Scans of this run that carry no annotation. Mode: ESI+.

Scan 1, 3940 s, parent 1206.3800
{1163.234 (100), 614.751 (62), 999.699 (43), 1079.136 (42), 497.735 (40), 1189.022 (36), 896.491 (36), 1149.220 (35), 1129.508 (34), 1190.277 (34), 540.044 (26), 341.023 (24), 1188.031 (23), 595.466 (22), 782.449 (21), 1125.402 (19), 842.279 (18), 1118.123 (17)}

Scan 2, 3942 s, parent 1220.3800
{837.714 (100), 748.526 (95), 1202.106 (91), 1175.101 (87), 1185.745 (78), 1131.733 (77), 898.381 (62), 1132.407 (60), 541.869 (58), 967.474 (51), 962.146 (47), 1140.738 (42), 1160.155 (41), 1203.416 (34), 1058.982 (33), 530.427 (31), 1202.731 (27), 579.786 (24)}

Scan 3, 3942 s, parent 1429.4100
{672.678 (100), 1411.640 (99), 1369.261 (94), 1281.290 (70), 1397.516 (60), 1410.666 (58), 779.534 (49), 1209.658 (40), 728.489 (33), 1033.848 (32), 1370.215 (32), 860.633 (30), 853.492 (19)}

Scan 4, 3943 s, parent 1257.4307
{1240.036 (100), 1199.067 (59), 1197.870 (42), 815.834 (36), 1240.962 (36), 938.844 (35), 1128.135 (34), 1228.423 (31), 968.849 (30), 864.921 (29), 842.805 (27), 649.545 (27), 496.231 (26), 1001.771 (26), 669.553 (25), 895.903 (24), 1133.345 (23), 837.979 (23)}

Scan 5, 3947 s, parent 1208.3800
{1190.164 (100), 1148.476 (68), 1071.871 (47), 955.527 (39), 1159.998 (34), 870.137 (34), 1108.514 (34), 1012.730 (31), 1178.988 (28), 1172.720 (27), 974.106 (25), 1146.152 (25), 1156.782 (25), 1150.577 (24), 796.565 (24), 1191.337 (24), 393.194 (22), 892.611 (22)}

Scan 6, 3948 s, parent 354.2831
{103.069 (100), 175.024 (70), 337.216 (33), 336.371 (7)}

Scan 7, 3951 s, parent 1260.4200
{1242.192 (100), 1243.162 (60), 1200.604 (45), 1201.965 (40), 624.912 (35), 1228.455 (35), 788.658 (32), 1226.170 (30), 659.248 (28), 835.950 (27), 957.112 (23), 976.931 (23), 1135.131 (23), 1142.060 (22), 951.521 (20), 1012.872 (20), 1072.196 (20), 1207.287 (19)}

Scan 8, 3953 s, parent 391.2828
{148.955 (100), 279.081 (92), 113.078 (33), 260.953 (24), 167.022 (20), 373.323 (9), 233.144 (2)}

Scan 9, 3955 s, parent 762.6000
{183.993 (100), 663.466 (36), 575.538 (25), 577.522 (16), 489.511 (11), 745.665 (9), 465.416 (8), 621.587 (8), 744.692 (5), 607.519 (3), 185.021 (3), 727.629 (3), 717.687 (2), 549.502 (2)}

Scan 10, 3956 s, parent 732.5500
{183.972 (100), 714.727 (12), 591.588 (9), 364.320 (6), 715.564 (4), 713.775 (3), 392.255 (2), 420.286 (2), 365.284 (2)}

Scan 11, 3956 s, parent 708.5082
{495.264 (100), 551.326 (42), 439.201 (22), 184.072 (10), 607.388 (8), 185.076 (3), 383.139 (2)}

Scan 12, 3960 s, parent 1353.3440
{1336.473 (100), 1294.560 (87), 1337.404 (85), 1167.168 (34), 1194.318 (32), 1276.581 (31), 1280.372 (30), 778.701 (30), 1108.217 (27), 1064.135 (26), 1318.581 (24), 1296.322 (23), 649.489 (22), 823.505 (21), 1056.986 (17), 1101.801 (15), 409.065 (12), 759.414 (9)}

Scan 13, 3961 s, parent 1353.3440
{355.155 (100), 341.092 (65), 1335.338 (60), 445.080 (47), 446.207 (45), 825.441 (41), 356.286 (32), 371.103 (32), 928.913 (28), 429.096 (28), 342.032 (28), 1179.436 (26), 1310.592 (25), 838.345 (25), 1241.014 (24), 504.310 (23), 1067.578 (23), 520.271 (18)}

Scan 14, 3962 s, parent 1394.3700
{1377.307 (100), 1336.024 (82), 1333.165 (51), 1335.306 (37), 1122.372 (31), 1295.251 (31), 1329.419 (27), 622.638 (27), 1006.904 (27), 1320.952 (26), 768.719 (25), 1307.331 (24), 1359.590 (22), 1352.466 (21), 1351.297 (20), 1191.407 (17), 1195.563 (15), 1162.986 (15)}

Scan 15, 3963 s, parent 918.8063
{617.545 (100), 591.593 (87), 873.949 (52), 619.626 (51), 900.803 (44), 575.581 (42), 756.734 (34), 577.659 (27), 855.919 (22), 873.039 (19), 859.775 (19), 603.577 (18), 593.633 (16), 858.758 (15), 590.590 (14), 833.690 (14), 831.756 (14), 616.655 (13)}

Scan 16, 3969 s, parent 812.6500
{627.629 (100), 753.663 (17), 795.767 (15), 184.059 (10), 752.634 (10), 725.589 (5), 794.781 (5), 605.669 (4), 671.793 (4), 207.961 (3), 628.619 (3), 474.530 (3), 714.710 (2), 197.133 (2), 793.851 (2), 629.598 (2)}

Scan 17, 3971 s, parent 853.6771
{184.072 (100), 712.623 (11), 164.008 (10), 690.643 (10), 185.076 (8), 162.955 (7), 120.966 (7), 670.603 (4), 794.570 (3), 146.979 (2), 699.387 (2)}

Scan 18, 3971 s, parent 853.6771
{794.767 (100), 712.695 (94), 810.730 (29), 835.910 (16), 670.711 (10), 183.996 (8), 711.749 (8), 795.787 (6), 793.705 (6), 821.724 (3), 836.968 (2), 809.714 (2), 834.925 (2), 766.070 (2), 597.706 (2), 779.699 (2)}

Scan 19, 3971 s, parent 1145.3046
{237.078 (100), 238.078 (20), 239.075 (15), 223.062 (7), 311.097 (5), 355.070 (3), 163.060 (3)}

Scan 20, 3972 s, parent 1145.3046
{237.048 (100), 311.045 (39), 355.049 (28), 429.209 (25), 238.050 (22), 341.119 (18), 534.271 (18), 312.156 (17), 357.137 (15), 239.138 (15), 371.084 (15), 385.158 (14), 1113.489 (14), 281.088 (14), 831.455 (14), 373.129 (13), 460.346 (13), 446.227 (13)}

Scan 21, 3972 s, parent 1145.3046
{237.062 (100), 311.071 (38), 429.107 (28), 355.104 (26), 281.059 (24), 238.080 (24), 430.136 (19), 371.113 (19), 756.334 (17), 830.335 (16), 385.210 (15), 445.126 (13), 503.129 (13), 608.327 (12), 356.145 (12), 312.069 (11), 341.157 (8), 682.309 (8)}

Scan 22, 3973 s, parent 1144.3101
{237.010 (100), 355.039 (34), 311.035 (30), 429.093 (23), 607.196 (20), 829.333 (20), 503.130 (19), 445.119 (15), 681.153 (14), 533.218 (14), 341.064 (13), 281.025 (13), 385.143 (13), 371.041 (13), 459.156 (12), 755.266 (11), 415.175 (7), 266.965 (5)}

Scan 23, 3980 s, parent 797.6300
{184.072 (100), 197.080 (81), 797.632 (78), 198.083 (24), 196.072 (7), 264.268 (7), 95.085 (4), 109.101 (4), 614.622 (3), 135.116 (3), 235.096 (3), 199.084 (3), 123.116 (3), 121.100 (3), 177.163 (3), 427.061 (3), 149.132 (2), 766.619 (2)}

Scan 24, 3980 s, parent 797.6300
{197.021 (100), 738.642 (96), 656.649 (48), 779.715 (40), 184.005 (38), 765.668 (37), 737.601 (32), 198.002 (32), 614.664 (30), 764.680 (27), 600.667 (22), 715.646 (21), 766.741 (16), 778.722 (13), 613.638 (12), 599.643 (11), 646.583 (11), 587.677 (11)}

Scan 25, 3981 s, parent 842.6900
{184.001 (100), 824.822 (32), 657.625 (32), 797.727 (21), 757.644 (16), 782.807 (16), 825.710 (13), 783.656 (11), 197.078 (8), 523.583 (7), 198.076 (7), 765.635 (7), 784.771 (5), 823.905 (5), 185.066 (5), 656.678 (4), 796.797 (4), 813.017 (4)}

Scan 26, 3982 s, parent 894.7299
{709.742 (100), 639.622 (91), 592.696 (91), 876.903 (88), 809.860 (86), 593.572 (79), 613.561 (76), 836.765 (57), 577.592 (54), 184.081 (44), 319.231 (43), 579.630 (40), 835.782 (36), 849.202 (34), 591.561 (34), 551.577 (31), 877.828 (30), 753.773 (28)}

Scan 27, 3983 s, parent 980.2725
{299.061 (100), 359.027 (96), 355.068 (91), 221.083 (84), 149.044 (77), 281.050 (74), 225.042 (60), 341.016 (56), 239.094 (45), 415.035 (42), 285.008 (36), 429.087 (21), 344.975 (20), 167.055 (20), 400.982 (12), 475.002 (7), 326.966 (6), 295.102 (6)}

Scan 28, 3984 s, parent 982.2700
{299.060 (100), 221.083 (100), 149.044 (95), 359.027 (81), 225.042 (80), 281.050 (78), 355.068 (67), 341.016 (57), 300.061 (41), 239.093 (41), 361.023 (41), 357.066 (37), 415.034 (34), 285.007 (33), 356.069 (32), 360.028 (32), 343.015 (23), 167.054 (23)}

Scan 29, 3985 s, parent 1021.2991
{1003.956 (100), 1002.950 (64), 839.788 (47), 945.717 (40), 961.834 (38), 963.870 (24), 934.232 (24), 838.865 (21), 837.878 (20), 957.958 (19), 937.884 (17), 756.654 (16), 659.736 (12), 944.708 (12), 613.740 (12), 985.011 (11), 474.985 (10), 642.292 (10)}

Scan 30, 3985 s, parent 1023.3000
{1005.928 (100), 1004.971 (70), 988.001 (32), 837.848 (19), 935.866 (13), 723.905 (12), 968.210 (12), 865.946 (11), 773.834 (11), 881.851 (11), 980.849 (10), 839.631 (10), 897.814 (9), 794.893 (8), 964.905 (7), 766.915 (7), 658.589 (7), 753.328 (7)}

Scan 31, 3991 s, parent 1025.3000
{1008.114 (100), 990.060 (91), 1007.168 (89), 981.399 (64), 940.881 (62), 838.885 (58), 823.627 (51), 452.459 (46), 837.957 (46), 836.860 (40), 922.744 (40), 878.735 (33), 965.991 (30), 924.379 (24), 820.990 (24), 951.873 (22), 993.120 (22), 938.720 (21)}

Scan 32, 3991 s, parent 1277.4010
{1201.451 (100), 950.085 (16), 1172.347 (15), 957.920 (10), 978.292 (9), 837.977 (9), 1116.406 (8), 971.625 (7), 941.226 (7), 938.598 (6), 1196.475 (6), 839.974 (4), 757.939 (4), 1217.937 (3), 460.128 (3), 756.277 (3)}

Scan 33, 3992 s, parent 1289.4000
{1271.213 (100), 1229.387 (73), 1272.435 (48), 1256.964 (44), 682.847 (41), 686.448 (32), 1260.044 (31), 1206.698 (28), 1157.440 (27), 1215.974 (26), 707.516 (24), 587.114 (24), 663.531 (24), 1130.332 (23), 565.778 (21), 1003.026 (20), 1233.134 (19), 1089.934 (16)}

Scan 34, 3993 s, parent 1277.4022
{1200.232 (100), 1259.756 (25), 1120.462 (13), 755.235 (11), 756.862 (8), 975.870 (8), 1217.979 (7), 1037.802 (7), 1190.187 (6), 1232.001 (6), 475.524 (6), 429.054 (5), 1261.049 (3)}

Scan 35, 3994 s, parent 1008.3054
{991.119 (100), 992.092 (52), 922.049 (24), 923.574 (24), 949.818 (19), 951.136 (17), 650.688 (15), 963.156 (14), 964.974 (14), 843.923 (14), 954.798 (13), 972.315 (13), 868.057 (13), 976.890 (12), 893.263 (12), 967.749 (11), 937.971 (11), 553.411 (11)}

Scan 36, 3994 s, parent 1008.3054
{989.911 (100), 947.924 (31), 991.318 (27), 429.252 (25), 503.233 (22), 990.708 (22), 391.378 (20), 948.961 (17), 524.523 (16), 949.867 (15), 961.840 (15), 713.808 (15), 736.535 (15), 623.633 (14), 972.107 (14), 355.104 (14), 787.612 (13), 893.941 (12)}

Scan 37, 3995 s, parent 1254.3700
{1205.406 (100), 1204.495 (19), 983.260 (3), 982.499 (2), 1203.244 (2)}

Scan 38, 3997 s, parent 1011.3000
{993.070 (100), 993.995 (73), 950.736 (38), 951.943 (32), 979.762 (27), 907.597 (18), 855.226 (16), 994.757 (13), 881.886 (13), 822.794 (12), 892.324 (11), 975.917 (11), 910.894 (11), 837.865 (10), 947.903 (10), 770.608 (10), 937.992 (10), 653.855 (10)}

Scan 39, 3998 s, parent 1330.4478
{1313.365 (100), 1271.854 (62), 838.869 (58), 1160.066 (45), 1245.316 (42), 748.540 (36), 845.537 (34), 704.639 (31), 1273.443 (30), 1089.107 (30), 604.705 (28), 1287.088 (28), 835.716 (27), 755.590 (25), 1295.165 (25), 1132.317 (25), 1126.249 (22), 997.820 (22)}

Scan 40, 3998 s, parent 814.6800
{184.021 (100), 796.782 (23), 184.936 (13), 795.796 (12), 629.646 (11), 797.756 (7), 754.641 (6), 756.636 (4), 673.764 (3), 493.575 (3), 755.675 (3), 549.546 (3), 547.531 (3), 575.609 (2), 495.603 (2), 771.740 (2)}

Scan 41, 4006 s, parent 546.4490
{447.331 (100), 529.535 (35), 528.515 (20), 527.615 (6), 483.412 (4), 501.502 (3), 511.374 (3), 486.391 (3), 488.293 (2), 500.586 (2), 448.385 (2)}

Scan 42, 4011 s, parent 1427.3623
{851.655 (100), 577.720 (49), 833.567 (12), 1122.226 (11), 1028.130 (9), 1240.348 (9), 1164.321 (8), 1222.136 (8), 1349.495 (7), 1382.780 (6), 825.451 (5), 1170.105 (4), 669.825 (4), 852.735 (4), 816.016 (3)}

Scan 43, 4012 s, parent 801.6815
{184.032 (100), 783.802 (29), 782.909 (5), 184.870 (4), 741.830 (3), 660.770 (2), 600.678 (2)}

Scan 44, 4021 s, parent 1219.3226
{311.045 (100), 355.047 (91), 461.258 (50), 371.146 (44), 503.186 (42), 431.180 (38), 607.172 (31), 609.252 (31), 757.372 (29), 445.152 (28), 357.107 (27), 608.326 (26), 1203.225 (24), 341.065 (23), 385.084 (23), 429.166 (23), 1188.385 (22), 700.099 (20)}

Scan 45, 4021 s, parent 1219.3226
{459.243 (100), 429.249 (94), 281.086 (79), 385.108 (77), 371.118 (71), 445.286 (71), 341.088 (64), 311.070 (63), 1186.372 (57), 355.230 (50), 520.307 (48), 430.281 (45), 1202.147 (43), 904.307 (41), 356.136 (39), 503.228 (35), 312.278 (32), 755.406 (31)}

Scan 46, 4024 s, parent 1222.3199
{1204.140 (100), 905.969 (40), 356.026 (39), 683.220 (33), 343.040 (28), 951.988 (26), 313.226 (26), 1205.246 (26), 386.180 (23), 1162.784 (23), 1190.391 (21), 1189.102 (21), 340.911 (21), 429.124 (21), 1162.028 (20), 312.186 (20), 461.130 (20), 1138.315 (20)}

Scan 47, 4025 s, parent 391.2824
{279.074 (100), 148.948 (93), 113.070 (32), 166.978 (23), 261.015 (23), 373.277 (11), 279.746 (5), 233.175 (3), 374.230 (2)}

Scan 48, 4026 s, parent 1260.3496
{1243.211 (100), 1244.321 (67), 1005.011 (44), 969.761 (33), 1176.115 (33), 840.517 (30), 1210.709 (30), 838.807 (28), 778.753 (28), 441.297 (27), 909.826 (27), 627.664 (26), 1203.057 (25), 1200.145 (24), 1216.813 (23), 279.240 (22), 1226.205 (20), 1173.113 (20)}

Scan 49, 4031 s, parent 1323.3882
{237.078 (100), 1297.221 (29), 238.078 (19), 223.061 (14), 239.076 (9), 430.101 (7), 311.104 (7), 829.934 (6), 834.622 (6), 763.656 (6), 1039.808 (6), 1241.738 (6), 153.903 (6), 912.055 (6), 553.909 (5), 155.030 (5), 116.149 (5), 119.155 (5)}

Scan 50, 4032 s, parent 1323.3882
{237.078 (100), 1297.182 (28), 238.078 (20), 223.062 (11), 993.470 (7), 163.059 (7), 711.014 (7), 184.072 (7), 743.002 (7), 965.322 (7), 454.393 (6), 127.995 (6), 241.265 (6), 652.321 (6), 263.801 (6), 478.086 (6), 1079.188 (6), 165.943 (6)}

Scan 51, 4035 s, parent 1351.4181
{1275.559 (100), 1293.070 (30), 1274.938 (27), 1138.305 (22), 1334.389 (17), 1146.322 (13), 810.733 (13), 732.619 (12), 1292.422 (12), 1278.189 (11), 1265.938 (10), 1319.274 (10), 1315.415 (9), 445.096 (9), 757.451 (8), 831.402 (8), 1179.609 (8), 775.618 (6)}

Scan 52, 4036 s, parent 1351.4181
{1274.519 (100), 1333.206 (19), 1283.910 (18), 1308.853 (14), 1273.514 (14), 810.855 (11), 732.263 (9), 646.676 (9), 1292.337 (9), 617.541 (8), 750.438 (7), 1172.287 (7), 753.168 (6), 1288.214 (5), 925.424 (5), 688.626 (5), 889.816 (5), 534.388 (4)}

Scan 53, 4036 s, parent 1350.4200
{1273.449 (100), 1332.477 (35), 1289.842 (18), 785.479 (10), 972.894 (10), 1301.571 (9), 1212.110 (9), 1262.157 (8), 959.219 (8), 715.529 (8), 967.003 (8), 1236.162 (7), 1331.257 (7), 1277.661 (7), 953.771 (6), 503.346 (6), 620.826 (6), 1265.916 (6)}

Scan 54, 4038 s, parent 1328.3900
{1279.357 (100), 1278.670 (24), 1057.355 (3), 1277.557 (3), 1056.297 (3), 1055.322 (2)}

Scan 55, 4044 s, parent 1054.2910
{355.068 (100), 299.060 (73), 221.083 (63), 149.044 (60), 359.027 (60), 281.050 (49), 225.042 (49), 239.094 (39), 285.008 (35), 341.016 (32), 415.035 (29), 344.974 (17), 400.983 (13), 429.087 (13), 167.055 (12), 418.991 (8), 266.997 (5), 295.104 (4)}

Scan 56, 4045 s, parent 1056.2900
{355.068 (100), 221.083 (95), 149.044 (91), 299.060 (81), 281.049 (71), 225.042 (69), 359.027 (54), 285.008 (45), 239.094 (44), 356.069 (37), 357.068 (34), 341.016 (29), 300.061 (28), 360.027 (23), 361.024 (23), 301.057 (20), 222.083 (19), 415.035 (19)}

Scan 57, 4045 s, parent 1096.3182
{1079.097 (100), 969.357 (52), 1062.128 (43), 854.950 (43), 966.896 (41), 903.351 (40), 1079.961 (31), 662.628 (27), 790.967 (27), 1019.119 (25), 618.648 (24), 981.196 (23), 997.267 (23), 742.222 (22), 1009.281 (21), 1053.958 (21), 1035.279 (20), 430.000 (18)}

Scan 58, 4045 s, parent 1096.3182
{1078.075 (100), 1079.198 (59), 850.651 (43), 1034.038 (42), 1060.163 (36), 1036.124 (36), 838.864 (35), 1037.567 (28), 812.798 (26), 512.386 (26), 920.963 (25), 981.945 (24), 988.002 (23), 711.318 (19), 701.039 (17), 868.038 (17), 701.752 (15), 926.069 (15)}

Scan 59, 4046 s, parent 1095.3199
{1078.317 (100), 1077.263 (48), 993.646 (43), 1008.159 (29), 1036.044 (26), 905.587 (26), 1017.430 (25), 900.652 (23), 1059.815 (22), 995.689 (21), 1061.331 (20), 998.391 (19), 1054.281 (18), 1049.341 (17), 837.986 (17), 1033.140 (16), 1034.950 (16), 1014.168 (16)}

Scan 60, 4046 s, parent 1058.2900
{149.044 (100), 221.083 (81), 299.060 (67), 355.068 (62), 357.066 (60), 225.042 (58), 361.024 (51), 281.050 (48), 301.057 (48), 356.069 (45), 359.029 (42), 239.094 (41), 300.060 (39), 283.047 (36), 223.080 (35), 222.084 (31), 285.009 (31), 417.032 (26)}

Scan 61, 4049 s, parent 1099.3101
{1081.068 (100), 973.458 (76), 778.589 (66), 1037.184 (57), 1021.129 (54), 1055.536 (46), 743.929 (44), 942.918 (43), 930.992 (42), 1066.206 (41), 898.054 (40), 843.840 (38), 1082.269 (37), 1040.292 (36), 845.382 (34), 773.672 (34), 1036.099 (32), 1024.586 (32)}

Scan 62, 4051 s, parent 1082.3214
{1065.200 (100), 1066.337 (94), 1023.133 (84), 1023.943 (69), 1025.029 (59), 1038.457 (51), 1027.730 (50), 1033.312 (32), 1010.118 (31), 281.094 (29), 455.685 (28), 1074.618 (28), 504.466 (25), 824.487 (25), 781.625 (23), 1021.874 (22), 612.657 (22), 271.187 (22)}

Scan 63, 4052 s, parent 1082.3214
{1064.065 (100), 1065.164 (46), 1046.566 (43), 355.132 (36), 1021.888 (31), 1020.190 (19), 952.354 (17), 1024.307 (17), 1036.168 (16), 936.267 (15), 800.038 (15), 1008.056 (14), 963.632 (14), 982.224 (13), 994.300 (11), 1037.035 (11), 471.302 (11), 429.181 (11)}

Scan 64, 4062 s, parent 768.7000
{495.520 (100), 579.588 (94), 494.519 (85), 523.546 (75), 522.558 (58), 578.634 (53), 468.505 (49), 551.598 (48), 469.500 (45), 497.539 (34), 496.536 (33), 751.787 (30), 493.507 (28), 627.606 (28), 550.576 (28), 467.495 (20), 521.552 (15), 525.550 (13)}

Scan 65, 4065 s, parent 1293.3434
{355.124 (100), 429.167 (95), 430.101 (79), 1262.506 (72), 341.012 (72), 979.316 (65), 311.243 (60), 681.430 (60), 1277.112 (60), 446.231 (48), 1276.386 (48), 757.282 (42), 372.104 (41), 607.227 (40), 356.016 (37), 371.291 (37), 312.153 (34), 829.578 (32)}

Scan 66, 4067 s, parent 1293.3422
{355.118 (100), 429.186 (95), 904.353 (83), 311.052 (81), 341.109 (75), 445.276 (59), 430.234 (57), 534.204 (56), 503.212 (53), 978.396 (42), 1039.485 (38), 661.856 (37), 385.156 (36), 756.251 (36), 371.193 (35), 1275.167 (34), 682.227 (34), 504.193 (33)}

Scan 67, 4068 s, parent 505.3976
{487.462 (100), 283.005 (23), 445.406 (23), 488.311 (22), 460.285 (21), 447.367 (14), 417.116 (12), 486.841 (11), 431.367 (11), 282.134 (9), 416.272 (9), 459.452 (8), 497.292 (7), 469.438 (7), 442.302 (7), 446.659 (7), 429.392 (6), 489.170 (6)}

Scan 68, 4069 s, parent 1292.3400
{355.025 (100), 607.161 (68), 311.098 (47), 459.177 (44), 429.152 (43), 681.343 (43), 341.018 (38), 503.133 (34), 977.341 (30), 1274.152 (28), 755.234 (25), 533.252 (24), 1260.546 (22), 371.159 (20), 281.090 (20), 385.146 (16), 903.233 (16), 445.118 (16)}

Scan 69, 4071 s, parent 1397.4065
{1348.634 (100), 1347.987 (33), 891.767 (11), 1165.211 (10), 342.208 (7), 1126.645 (7), 364.346 (6), 1125.447 (6), 1354.230 (5), 443.270 (4), 954.908 (4)}

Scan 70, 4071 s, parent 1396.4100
{1347.387 (100), 978.057 (17), 1125.602 (16), 1196.153 (11), 1334.283 (9), 1348.831 (8), 795.397 (7), 1360.011 (7), 1180.555 (6), 671.418 (6), 1378.197 (6), 846.552 (5), 977.269 (5), 311.069 (3)}

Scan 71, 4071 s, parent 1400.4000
{1351.448 (100), 1350.280 (16), 1382.252 (12), 430.178 (8), 823.643 (8), 1042.433 (5), 757.505 (5), 369.257 (3)}

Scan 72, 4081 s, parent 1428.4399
{851.662 (100), 1178.483 (41), 1410.570 (27), 852.559 (24), 1191.112 (23), 1411.250 (17), 853.580 (16), 1146.151 (15), 716.373 (13), 1245.733 (13), 576.677 (9), 1088.051 (6), 1134.041 (5)}

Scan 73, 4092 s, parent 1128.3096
{221.083 (100), 355.068 (96), 149.044 (87), 359.027 (76), 225.042 (72), 299.060 (69), 281.050 (56), 239.094 (49), 341.016 (49), 285.009 (48), 356.068 (43), 360.027 (34), 300.060 (27), 167.054 (22), 342.018 (21), 222.083 (20), 415.035 (17), 344.975 (17)}

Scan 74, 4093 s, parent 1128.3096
{355.068 (100), 221.083 (80), 359.027 (80), 299.060 (71), 149.044 (64), 225.042 (61), 281.050 (52), 341.016 (44), 285.008 (41), 239.094 (39), 415.035 (28), 429.087 (20), 344.975 (16), 167.055 (15), 400.983 (13), 418.993 (8), 266.997 (5), 475.002 (5)}

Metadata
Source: Mus musculus
Instrument: LTQ Orbitrap Velos
Preparation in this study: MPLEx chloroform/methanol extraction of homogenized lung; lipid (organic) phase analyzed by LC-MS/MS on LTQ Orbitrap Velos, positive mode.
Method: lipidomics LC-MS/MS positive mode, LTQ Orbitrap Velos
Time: 4 days
Material: lung
Title: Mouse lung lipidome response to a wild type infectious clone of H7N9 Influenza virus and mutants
